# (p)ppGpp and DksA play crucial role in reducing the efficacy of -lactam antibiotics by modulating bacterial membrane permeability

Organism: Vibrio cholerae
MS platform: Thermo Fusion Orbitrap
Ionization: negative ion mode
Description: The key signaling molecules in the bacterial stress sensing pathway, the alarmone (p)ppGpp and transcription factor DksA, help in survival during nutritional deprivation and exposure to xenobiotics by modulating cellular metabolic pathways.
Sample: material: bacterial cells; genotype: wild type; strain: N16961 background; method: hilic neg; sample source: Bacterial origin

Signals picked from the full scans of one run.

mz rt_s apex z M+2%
556.7877 338 1.2e4 - -
328.9007 338 7.1e3 - -
462.7266 338 6.7e3 - -
370.8514 338 6.0e3 - -
300.9646 338 5.8e3 - -
257.2399 338 5.4e3 - -
330.8355 340 4.5e4 - -
182.9701 340 4.2e4 - -
332.8328 340 3.7e4 - -
258.9001 340 3.1e4 - -
201.8021 340 2.9e4 - -
218.9469 340 2.7e4 - -
355.9480 340 2.6e4 - -
404.7681 340 2.3e4 - -
406.7653 340 2.2e4 - -
240.9289 340 2.1e4 - -
366.9477 340 1.9e4 - -
203.0561 340 1.8e4 - -
328.9918 340 1.6e4 - -
314.8616 340 1.6e4 - -
155.0097 340 1.6e4 - -
388.7941 340 1.5e4 - -
187.0975 340 1.4e4 - -
193.8156 340 1.4e4 - -
99.0086 340 1.3e4 - -
316.8588 340 1.3e4 - -
404.9037 340 1.3e4 - -
480.6978 340 1.3e4 - -
556.6279 340 1.2e4 - -
482.6953 340 1.2e4 - -
478.7006 340 1.2e4 - -
166.9961 340 9.7e3 - -
408.7627 340 9.4e3 - -
220.9440 340 9.4e3 - -
334.8304 340 9.3e3 - -
390.7912 340 9.2e3 - -
464.7239 340 9.0e3 - -
175.0247 340 8.2e3 - -
271.9269 340 8.1e3 - -
478.8361 340 7.8e3 - -
466.7210 340 5.6e3 - -
158.8466 340 5.4e3 - -
93.0092 340 5.1e3 - -
111.0198 342 5.3e4 1 -
201.0255 342 4.5e4 1 16
98.9667 342 3.9e4 - -
144.9732 342 2.7e4 - -
532.2627 342 1.7e4 - -
280.9475 342 1.7e4 - -
170.0458 342 1.1e4 - -
314.9803 342 1.1e4 - -
354.8796 342 1.1e4 - -
215.1038 342 8.1e3 - -
173.0818 342 7.3e3 - -
264.9734 342 7.0e3 - -
124.0402 342 5.9e3 - -
194.9556 342 5.8e3 - -
202.0263 342 5.7e3 - -
185.0455 344 3.8e4 - -
234.9759 344 3.5e4 - -
141.0556 344 3.2e4 - -
97.0657 344 2.9e4 - -
85.0293 344 2.1e4 - -
192.9586 344 1.8e4 - -
103.0399 344 1.6e4 - -
188.0564 344 1.3e4 - -
254.9680 344 1.2e4 - -
223.0015 344 1.1e4 - -
378.2280 344 1.1e4 - -
229.9525 344 1.0e4 - -
224.1657 344 8.4e3 - -
176.8433 344 7.3e3 - -
352.0645 344 5.1e3 - -
261.0552 345 4.3e4 - -
116.9723 345 3.8e4 - -
134.9433 345 2.8e4 - -
258.9185 345 1.6e4 - -
111.0086 345 1.3e4 - -
165.0406 345 1.2e4 - -
344.7913 345 1.1e4 - -
238.8011 345 1.0e4 - -
159.9653 345 9.5e3 - -
338.7755 345 9.1e3 - -
262.8456 345 7.8e3 - -
334.8484 345 7.5e3 - -
332.8511 345 7.4e3 - -
316.7283 345 7.4e3 - -
185.0819 345 6.7e3 - -
310.9942 345 6.5e3 - -
412.7081 345 6.4e3 - -
280.8875 345 6.1e3 - -
220.9626 345 5.7e3 - -
123.0279 345 5.4e3 - -
306.7701 345 5.3e3 - -
218.0065 347 1.6e4 - -
118.9694 347 1.4e4 - -
314.7310 347 1.3e4 - -
322.7441 347 1.0e4 - -
312.7337 347 1.0e4 - -
227.0329 347 9.4e3 - -
